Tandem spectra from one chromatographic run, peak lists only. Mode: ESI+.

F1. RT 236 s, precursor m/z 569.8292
215.1273	100
552.3123	46
567.3129	38
552.8116	37
133.0846	27
567.2789	23
568.3022	22
567.3445	22
125.0984	21
89.0603	17

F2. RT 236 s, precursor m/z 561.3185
215.1277	100
552.3116	34
89.0602	16
558.2838	14
559.3160	14
133.0853	14
552.8163	12
537.2842	11
550.3336	9
559.2768	9

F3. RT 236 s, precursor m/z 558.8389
215.1268	100
557.2922	49
133.0855	33
552.3118	28
89.0592	24
229.1421	19
556.3365	16
556.7928	15
141.0906	15
121.0736	13

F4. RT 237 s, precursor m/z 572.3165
572.3111	100
215.1293	95
133.0851	56
89.0577	43
569.3027	35
552.3142	22
121.0749	19
259.1557	18
347.2153	17
216.1283	16

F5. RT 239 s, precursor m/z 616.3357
616.3340	100
613.3257	23
215.1304	17
331.9516	15
245.9355	15
540.0032	14
614.3622	13
596.3433	11
596.8375	10
613.8384	10

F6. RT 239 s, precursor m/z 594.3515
215.1288	100
591.3257	69
592.3344	48
89.0584	46
133.0848	38
574.3173	33
177.1134	29
585.3481	17
574.8146	14
121.0718	12

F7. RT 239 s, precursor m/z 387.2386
387.2339	100
385.2518	24
107.0894	13
171.1051	12
268.1614	12
141.0917	12
367.2487	11
125.0931	11
280.1697	11
186.0927	11

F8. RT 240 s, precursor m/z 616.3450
215.1288	100
540.0157	44
413.9781	29
331.9557	28
613.3281	26
133.0862	25
229.9191	24
227.9283	23
269.9352	23
274.9372	22

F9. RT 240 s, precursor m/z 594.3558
591.3262	100
592.3203	44
215.1310	39
89.0587	29
133.0855	29
177.1167	25
121.0734	25
592.2646	24
199.1287	21
347.2041	17

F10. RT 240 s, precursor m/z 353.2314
353.2297	100
351.2165	11
351.1875	9
107.0838	3
317.1730	2
227.1069	2
83.0470	2
153.0888	2
334.2193	2
295.0619	2

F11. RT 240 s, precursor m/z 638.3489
638.3448	100
635.3571	59
636.3615	35
215.1282	31
627.3563	19
635.8432	17
89.0576	13
133.0859	12
618.8538	11
309.1708	11

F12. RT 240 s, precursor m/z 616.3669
540.0046	100
215.1298	91
475.9936	71
133.0840	56
290.9255	49
393.9728	47
269.9377	47
247.9356	43
225.9299	42
477.9993	40

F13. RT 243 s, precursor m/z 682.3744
682.3727	100
679.3861	69
680.3842	52
133.0854	34
679.9006	32
215.1264	27
679.8599	21
89.0584	18
679.2994	18
178.1186	17

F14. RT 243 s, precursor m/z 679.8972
677.3831	100
679.8964	66
678.3618	55
215.1279	44
168.1033	34
662.3795	29
85.0282	28
662.8890	28
676.8524	28
677.9189	27

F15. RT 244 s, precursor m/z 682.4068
679.3866	100
680.3903	71
680.3601	59
215.1302	59
133.0823	28
351.2078	27
679.9012	27
353.2331	25
680.2803	24
87.0425	21

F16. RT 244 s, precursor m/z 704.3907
704.3920	100
701.9133	29
215.1276	26
702.4079	24
701.3311	19
405.2328	18
259.1547	16
393.2101	15
231.1429	15
693.9106	14

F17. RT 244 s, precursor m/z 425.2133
425.2172	100
423.2331	23
422.7287	21
423.2010	14
207.0989	13
121.0632	12
135.0853	12
423.2625	12
364.1662	10
290.1703	10

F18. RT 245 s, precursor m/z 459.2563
459.2543	100
457.2833	7
209.1184	6
287.0154	6
457.2346	5
375.2039	4
423.2376	4
135.0778	4
155.1112	4
367.1292	4

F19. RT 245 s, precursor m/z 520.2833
520.2852	100
517.2782	38
517.3359	37
199.1370	31
518.2810	17
517.7808	16
213.1140	14
177.1139	14
518.3160	14
125.0953	14

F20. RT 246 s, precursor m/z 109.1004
109.0998	100
87.0032	31
96.0089	10
82.9946	9
90.0065	7
77.9981	7
87.0374	5
99.9275	5

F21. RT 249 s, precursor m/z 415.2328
415.2297	100
171.1008	37
189.1253	17
395.2392	11
97.0976	11
227.1243	11
107.0848	10
236.1334	10
383.2081	10
81.0703	9

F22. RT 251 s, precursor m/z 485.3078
485.3087	100
261.0410	16
469.1458	12
227.1277	11
243.0307	9
225.0203	9
483.2639	8
262.0450	4
299.0580	4
317.0648	4

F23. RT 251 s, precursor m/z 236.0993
236.0998	100
227.0609	47
97.0999	24
107.0839	22
183.0311	18
181.1370	15
153.0265	13
175.0483	12
126.0990	11
139.0769	11

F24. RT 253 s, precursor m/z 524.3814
521.2728	100
331.2112	92
371.2429	90
521.3132	79
522.2720	74
199.1320	71
239.1675	48
321.2444	47
153.0957	40
215.1285	38

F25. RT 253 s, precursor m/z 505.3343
505.3401	100
503.2937	22
239.1626	18
503.2284	13
331.2171	12
165.0940	11
119.0872	8
321.1664	8
333.1731	7
249.1506	7

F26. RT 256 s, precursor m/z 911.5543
911.5583	100
909.4600	6
907.6033	6
909.5233	5
215.1269	5
907.5436	4
199.1320	4
909.5734	4
483.1854	3
753.2858	3

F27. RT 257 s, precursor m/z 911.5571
911.5571	100
754.4343	7
240.1651	7
133.0898	7
907.5298	5
909.4850	5
909.5187	5
388.0115	4
579.2546	4
463.1831	4

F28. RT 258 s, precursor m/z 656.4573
321.2458	100
239.1644	86
503.3163	69
656.4526	65
199.1317	59
339.2555	58
603.4135	52
653.3304	43
654.3516	35
215.1253	34

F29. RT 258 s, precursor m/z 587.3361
587.3322	100
585.3312	41
585.2704	18
133.0837	16
551.3123	15
143.1075	15
97.0634	14
89.0587	13
347.2183	13
584.7826	13

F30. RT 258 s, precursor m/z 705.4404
705.4421	100
703.3751	10
702.3933	4
547.2960	3
703.8738	3
115.0761	2
357.2149	2
702.4842	2
221.1429	2
205.1174	2

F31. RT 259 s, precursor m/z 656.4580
239.1667	100
656.4568	84
653.3495	78
653.3074	70
654.3786	70
503.3157	69
603.4017	62
653.3887	59
215.1329	57
347.1885	53

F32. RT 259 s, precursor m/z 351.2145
351.2120	100
349.1990	16
307.0672	5
349.2961	5
152.0777	5
163.0765	5
334.2026	5
315.1166	5
205.0849	4
238.1125	4

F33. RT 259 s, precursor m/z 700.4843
700.4858	100
321.2434	58
239.1683	42
199.1327	41
547.3419	37
507.3197	28
647.4333	28
339.2505	21
133.0859	21
698.4662	21

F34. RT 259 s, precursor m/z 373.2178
373.2228	100
95.0847	18
371.2491	18
337.2479	12
176.1458	11
353.2347	10
193.1236	10
348.9920	10
137.0968	9
261.0633	9

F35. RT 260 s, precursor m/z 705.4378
705.4398	100
703.3887	16
702.3796	5
691.4664	4
291.1895	4
339.2511	4
287.1350	3
295.1656	3
321.2488	3
209.1118	3

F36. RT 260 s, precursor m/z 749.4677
749.4673	100
747.3989	6
747.4231	6
747.9350	5
349.1989	4
239.1647	4
263.2810	4
746.3988	4
184.0751	4
199.1295	4

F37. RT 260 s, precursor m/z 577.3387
577.3331	100
575.3172	43
574.3252	26
574.8321	21
125.0955	10
559.3430	9
557.3070	8
561.3387	8
199.1373	8
221.1493	8

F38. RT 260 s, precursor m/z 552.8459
551.3175	100
184.0744	98
199.1326	79
551.2781	67
549.3026	45
239.1600	38
550.3056	38
133.0820	37
401.2176	33
223.1146	30

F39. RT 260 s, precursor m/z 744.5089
744.5159	100
199.1326	54
239.1632	49
741.9145	31
551.3427	30
742.3979	28
89.0575	24
215.1314	24
741.3677	24
321.2392	23

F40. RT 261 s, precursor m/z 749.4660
749.4677	100
747.4059	6
89.0597	5
199.1320	3
492.2534	3
241.1466	3
407.2236	3
746.3713	3
163.1056	3
193.0802	3

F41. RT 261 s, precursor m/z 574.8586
573.3578	100
573.3010	70
478.2752	69
239.1613	63
155.1082	62
133.0876	56
573.2299	51
572.3314	50
288.1662	49
339.1893	47

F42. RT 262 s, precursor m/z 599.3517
599.3505	100
596.3434	45
597.3400	22
597.2947	21
596.8414	17
239.1643	14
133.0874	12
277.2166	11
199.1374	10
597.8514	7

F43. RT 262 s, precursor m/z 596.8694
593.3361	100
595.3090	90
594.3149	84
199.1370	81
321.2423	70
595.3433	70
133.0845	69
239.1638	56
99.0805	43
313.1835	38

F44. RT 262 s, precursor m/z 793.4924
793.4901	100
790.4520	9
791.4791	8
791.4248	7
89.0569	6
191.1065	6
133.0866	6
789.5430	5
439.3043	5
461.2546	5

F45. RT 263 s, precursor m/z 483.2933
483.2935	100
481.2414	13
481.2819	12
225.0284	7
449.2534	7
107.0876	6
165.0894	6
135.0792	5
181.0860	5
85.0618	5

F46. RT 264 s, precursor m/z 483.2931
483.2930	100
227.1288	9
469.2389	9
481.2419	7
463.3045	7
481.2847	6
332.1786	6
171.1040	6
215.1284	6
467.2596	6

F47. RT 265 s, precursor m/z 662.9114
199.1341	100
239.1668	91
659.3781	89
89.0585	83
586.3445	67
661.3430	64
660.3826	62
145.0982	59
221.1131	59
660.3488	58

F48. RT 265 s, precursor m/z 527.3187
527.3204	100
525.2924	12
525.3448	10
525.2603	10
167.1066	8
97.0623	7
427.2228	7
245.0730	7
223.1299	6
309.1349	6

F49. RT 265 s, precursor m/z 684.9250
133.0876	100
683.3621	86
239.1553	65
682.3893	62
681.3869	60
683.3130	60
199.1334	58
656.4260	50
147.1190	48
608.3593	48

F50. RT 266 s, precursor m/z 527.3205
527.3206	100
525.2642	6
525.3123	5
153.0836	4
507.2900	4
371.1921	4
524.2643	4
151.1147	3
125.0588	3
221.1177	3

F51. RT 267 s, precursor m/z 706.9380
703.4019	100
706.9442	93
705.3780	93
704.3723	66
133.0863	60
227.1235	60
703.3413	59
295.1914	51
610.8621	50
669.2744	50

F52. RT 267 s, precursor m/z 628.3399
628.3369	100
625.2843	73
625.3298	44
626.2835	30
626.3378	29
215.1286	29
201.1068	23
625.8513	23
626.4018	17
608.3361	13

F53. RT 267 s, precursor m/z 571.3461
571.3439	100
569.3166	25
569.2584	22
215.1275	15
415.2303	14
568.2974	13
125.0947	11
144.1144	10
133.0852	9
199.1382	9

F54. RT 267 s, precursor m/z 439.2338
439.2321	100
437.2569	24
294.1202	16
119.0845	13
205.0730	13
225.1151	12
123.0852	12
233.1469	11
312.1315	11
307.0997	10

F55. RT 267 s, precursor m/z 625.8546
623.0308	100
622.0296	89
624.0373	18
540.0048	17
245.9381	12
477.9914	8
331.9604	8
455.9865	8
227.9269	7
269.9352	7

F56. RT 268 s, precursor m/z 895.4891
895.4888	100
892.5125	11
893.5357	9
893.4687	7
288.1613	7
891.5000	7
173.1002	6
184.0747	6
125.0986	5
215.1230	5

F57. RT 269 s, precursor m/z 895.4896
895.4882	100
891.5239	12
215.1255	11
893.4437	11
892.5287	6
893.5613	5
377.2285	5
511.3408	4
891.4609	4
335.1884	4

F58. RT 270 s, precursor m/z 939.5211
939.5148	100
935.5651	11
936.5822	6
937.5274	5
936.5196	4
215.1239	4
259.1567	4
751.4048	3
684.4469	3
133.0849	3

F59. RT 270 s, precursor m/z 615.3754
615.3739	100
613.3217	51
612.3056	40
415.2341	19
227.1278	15
215.1278	14
612.8748	12
613.2322	11
171.0997	10
135.0829	10

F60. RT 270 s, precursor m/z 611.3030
611.3046	100
609.3558	17
215.1279	17
609.2728	16
423.2001	15
123.0806	12
99.0808	11
187.1366	11
437.2109	10
100.0814	10

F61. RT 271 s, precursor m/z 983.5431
983.5454	100
215.1288	9
979.5810	9
980.5132	8
981.6052	5
216.1296	3
303.1867	3
467.3792	3
530.2695	3
387.6920	3

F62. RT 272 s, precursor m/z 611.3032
611.3046	100
609.3301	18
609.3546	16
133.0848	15
609.2881	14
608.3204	12
99.0812	11
272.1050	11
423.1868	11
419.2523	10

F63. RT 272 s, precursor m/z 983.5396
983.5424	100
979.5848	12
981.5622	11
981.5267	10
215.1276	9
529.3602	8
980.5809	7
177.1188	6
303.1841	6
661.3291	6

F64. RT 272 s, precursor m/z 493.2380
493.2444	100
491.2657	62
491.2990	39
305.1339	24
143.1064	17
475.2378	17
137.0585	16
454.3399	16
159.1199	15
285.1023	14

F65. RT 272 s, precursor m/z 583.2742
583.2722	100
580.3540	29
581.3041	28
409.1802	22
423.1981	16
95.0831	13
581.3775	12
558.0138	12
562.3271	12
215.1264	11

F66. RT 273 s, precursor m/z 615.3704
615.3682	100
613.3286	70
415.2340	28
612.3486	25
613.8345	25
613.2610	22
459.2632	21
215.1295	19
345.1934	14
612.3066	13

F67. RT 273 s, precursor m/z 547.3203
215.1295	100
545.3082	36
527.2875	28
216.1286	27
545.2697	25
125.0952	23
544.2783	22
89.0546	19
544.7776	18
199.1346	16

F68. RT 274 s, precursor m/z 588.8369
215.1285	100
133.0854	28
189.1134	24
585.3268	22
125.0937	21
171.1013	20
586.3265	17
227.1272	14
580.8151	13
89.0560	13

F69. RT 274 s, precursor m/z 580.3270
577.3359	100
578.3311	64
215.1273	45
563.3329	31
437.2191	22
496.2717	21
435.2260	19
133.0810	19
543.2725	18
98.1043	18

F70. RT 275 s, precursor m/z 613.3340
613.3320	100
215.1271	45
610.3208	24
611.3111	21
610.8396	20
593.3320	10
593.8364	9
121.0730	9
189.1164	8
133.0860	7

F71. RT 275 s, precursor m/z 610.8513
215.1281	100
609.3207	22
216.1324	18
609.2784	17
89.0581	15
125.0943	14
607.2886	13
608.3275	12
171.1001	12
259.1552	11

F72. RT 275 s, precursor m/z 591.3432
215.1283	100
588.3472	29
589.3423	26
189.1123	21
121.0761	18
588.8275	18
133.0872	16
573.3173	16
245.1419	15
153.0897	14

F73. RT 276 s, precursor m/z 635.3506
635.3421	100
215.1273	63
633.3628	33
632.3354	24
632.8665	18
133.0872	14
303.1776	11
89.0590	11
616.3550	8
199.1276	8

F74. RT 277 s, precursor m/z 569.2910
569.2908	100
567.3212	12
566.3741	6
381.1990	4
195.1010	4
199.1349	4
382.1940	4
133.0847	4
211.0912	4
243.1222	3

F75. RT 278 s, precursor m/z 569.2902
569.2949	100
567.3101	22
566.3716	12
567.3456	12
409.2186	12
567.2662	8
171.1030	8
381.1930	8
395.2090	8
409.1871	7

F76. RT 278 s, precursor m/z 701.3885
701.3866	100
215.1271	79
699.4113	40
698.9043	28
699.3434	17
239.1616	13
133.0840	12
216.1331	12
121.0742	11
89.0580	11

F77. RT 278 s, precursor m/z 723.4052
215.1288	100
723.3964	97
721.4254	60
720.9202	44
720.4183	26
89.0584	26
171.1371	26
133.0871	24
703.3925	19
271.1599	17

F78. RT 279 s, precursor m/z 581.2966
581.2904	100
579.3502	33
579.3101	31
578.3370	18
215.1291	13
123.0396	10
213.1142	10
161.1306	9
183.1397	8
184.0765	8

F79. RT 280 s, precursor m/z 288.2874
288.2892	100
120.1000	12
149.0965	6
236.2066	6
225.0229	6
281.1364	6
211.0883	6
241.1754	6
151.1497	5
183.0975	5

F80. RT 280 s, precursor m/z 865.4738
865.4778	100
862.5231	20
215.1349	14
861.5271	9
863.4768	8
216.1252	8
861.4413	7
861.4749	7
861.9633	6
265.1548	6

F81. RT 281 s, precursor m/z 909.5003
215.1272	100
907.5450	75
905.5024	70
89.0593	67
361.1878	67
906.5154	54
525.7446	53
125.0972	49
185.0519	49
202.1249	48

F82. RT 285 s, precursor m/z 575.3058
227.1288	100
387.2000	98
557.2954	89
539.2936	60
415.2353	56
575.3143	56
369.1918	42
573.3135	39
558.3016	34
397.2210	31

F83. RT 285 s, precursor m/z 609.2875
609.2885	100
421.1828	13
607.3142	9
423.2030	8
435.1964	8
199.1360	8
607.3557	7
209.0820	6
167.1085	6
133.0847	5

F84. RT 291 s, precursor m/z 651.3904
651.3968	100
649.3549	90
649.8547	23
199.1364	21
171.1436	13
133.1022	12
215.1307	12
335.1859	12
648.3724	11
319.2051	11

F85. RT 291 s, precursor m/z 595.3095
595.3130	100
323.2576	25
593.3218	21
215.1246	14
89.0588	13
592.8060	13
189.1169	12
123.0434	12
177.1080	11
592.3199	11

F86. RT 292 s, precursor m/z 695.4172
695.4186	100
693.3777	76
693.8907	57
693.4205	33
692.4053	26
199.1304	20
133.0878	19
215.1261	18
692.8739	16
277.1717	14

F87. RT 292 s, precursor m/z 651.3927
649.3599	100
651.3881	91
649.8600	53
649.4086	40
215.1260	26
648.3640	24
649.3129	22
649.2552	20
211.0958	19
137.0969	18

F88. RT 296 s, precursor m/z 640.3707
640.3713	100
637.4130	50
637.3297	47
637.3716	38
215.1313	30
638.3515	27
453.1826	25
637.2834	23
451.1615	21
579.3168	21

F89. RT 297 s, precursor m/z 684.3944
684.4015	100
681.3512	56
215.1284	33
682.3481	24
125.0947	24
682.3893	22
682.4783	20
203.1093	20
681.4638	18
605.3590	16

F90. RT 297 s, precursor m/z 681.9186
679.4666	100
679.3214	50
679.3770	43
680.3746	41
133.0851	37
678.8814	35
215.1267	32
585.3306	31
184.0771	28
437.2141	28

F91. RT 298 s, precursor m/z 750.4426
750.4400	100
747.9521	47
215.1300	44
748.4617	40
747.4185	34
748.3567	23
133.0847	20
239.1645	16
393.2584	15
251.0774	15

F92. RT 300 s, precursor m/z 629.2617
629.2590	100
627.3409	47
261.0425	41
227.1296	28
627.2618	25
299.0606	25
626.3625	23
626.3899	22
125.0932	21
243.0350	20

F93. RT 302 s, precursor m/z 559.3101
557.3594	100
557.3187	57
541.3023	44
227.1308	33
556.3218	31
165.0764	28
155.1105	27
133.0985	25
556.3748	24
193.1271	24

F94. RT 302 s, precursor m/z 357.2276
357.2250	100
125.0948	15
262.0622	14
353.6954	13
323.2559	13
171.1195	12
97.0626	11
111.1173	10
127.1115	10
243.0502	10

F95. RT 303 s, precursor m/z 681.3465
681.3500	100
679.4608	26
679.3718	13
678.3930	11
493.2407	10
227.1297	8
111.0760	6
267.1138	6
361.1393	6
107.0875	6

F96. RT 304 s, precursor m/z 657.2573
657.2554	100
227.1288	55
261.0408	48
469.1516	44
243.0311	26
413.1257	21
471.2601	20
655.3385	16
415.2298	11
470.1573	10

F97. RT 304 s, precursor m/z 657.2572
657.2565	100
261.0435	90
227.1289	55
469.1543	53
225.0204	34
413.1266	32
655.3298	30
655.3691	27
655.2537	21
243.0327	17

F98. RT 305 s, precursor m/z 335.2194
335.2195	100
333.2058	6
125.0949	5
127.1090	3
262.0558	3
327.1318	3
251.1250	3
332.6522	3
333.6622	3
254.2063	3

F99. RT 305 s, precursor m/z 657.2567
657.2535	100
227.1253	95
469.1558	68
655.3719	61
261.0435	51
654.3798	34
133.0863	26
243.0335	25
623.3404	22
117.0889	21

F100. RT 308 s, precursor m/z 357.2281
357.2236	100
111.0803	20
127.1103	18
157.0869	18
281.1654	15
83.0824	10
247.0640	9
339.3008	9
163.1563	8
279.1129	8

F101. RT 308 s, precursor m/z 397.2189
397.2200	100
133.9681	13
244.2074	12
135.0819	12
149.0603	10
282.1699	10
379.2646	10
311.1199	10
153.1300	9
221.1585	9

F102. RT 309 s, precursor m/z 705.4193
703.4207	100
705.4169	52
702.4212	39
701.9199	21
189.1182	20
215.1266	20
702.9236	18
457.2669	15
337.2372	15
271.1689	14

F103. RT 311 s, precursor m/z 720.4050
720.3942	100
718.4203	52
215.1269	47
184.0729	43
717.4324	32
717.3876	28
699.4078	27
717.9131	23
718.4844	21
277.2084	19

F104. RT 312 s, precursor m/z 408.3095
408.3123	100
406.2740	23
175.1523	18
345.0913	16
201.0287	14
382.1351	14
311.2547	13
229.0448	13
296.1756	13
132.9540	12

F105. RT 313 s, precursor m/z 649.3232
649.3199	100
647.3727	24
461.2128	20
646.4142	15
199.1272	12
415.2334	11
646.3553	10
187.1083	9
191.1038	9
645.4131	9

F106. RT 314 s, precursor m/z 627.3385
624.0341	100
625.3209	52
227.1291	49
627.3462	21
171.1040	20
624.3369	20
609.3147	19
125.0925	19
228.1435	16
401.2151	16

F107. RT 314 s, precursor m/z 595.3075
595.3065	100
593.3282	47
592.3612	28
199.1305	15
285.0273	11
407.2024	11
377.2306	9
584.3627	8
175.0949	8
253.1145	8

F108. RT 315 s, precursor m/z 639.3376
639.3381	100
451.2344	13
637.3138	13
637.3484	12
636.3851	10
437.2109	10
199.1316	10
636.8903	8
169.0852	6
184.0727	6

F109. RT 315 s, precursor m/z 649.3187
649.3231	100
647.3576	35
646.4282	27
647.4034	25
647.3085	24
215.1311	18
646.3165	17
463.2393	16
646.3852	16
625.3805	12

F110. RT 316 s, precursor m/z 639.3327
639.3406	100
637.3642	18
636.3849	9
621.3277	6
603.3980	5
602.4042	5
147.0906	5
429.2525	5
622.0218	5
149.1338	4

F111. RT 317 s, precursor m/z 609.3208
607.3106	100
606.3805	51
607.4072	51
89.0573	42
606.3228	42
427.3372	35
209.0756	33
157.0798	33
145.0914	27
435.2421	27

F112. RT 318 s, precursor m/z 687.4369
687.4316	100
685.4136	41
685.3811	41
684.4006	40
684.3665	39
215.1315	34
89.0576	20
652.3549	19
133.1046	18
133.0824	18

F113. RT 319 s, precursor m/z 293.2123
293.2093	100
275.2007	12
121.0622	11
274.1824	11
177.0380	11
269.0936	9
81.0519	7
170.0944	7
199.1003	7
254.9181	7

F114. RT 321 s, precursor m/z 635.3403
635.3439	100
633.3531	52
632.3565	24
632.8728	21
199.1329	17
633.4174	15
147.1148	14
81.0714	12
96.0877	11
506.7523	11

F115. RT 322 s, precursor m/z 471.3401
469.3101	100
428.1779	60
405.1621	55
285.1863	49
453.3306	44
387.1538	41
435.3301	39
468.2942	34
454.3367	31
369.1385	29

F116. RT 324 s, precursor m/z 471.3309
471.3277	100
469.3064	32
125.0975	16
387.1505	14
428.1689	14
145.1031	12
437.2877	12
193.1260	10
468.3163	10
155.1074	9

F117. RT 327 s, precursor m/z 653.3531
653.3603	100
650.3622	25
215.1295	24
651.4304	24
651.3633	21
261.0419	19
133.1012	13
249.1418	13
619.3973	12
331.1591	12

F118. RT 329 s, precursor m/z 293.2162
151.1165	100
163.1151	66
235.1231	55
107.0875	53
131.0822	53
275.2032	53
276.2027	53
138.0952	49
179.1350	49
277.2150	49
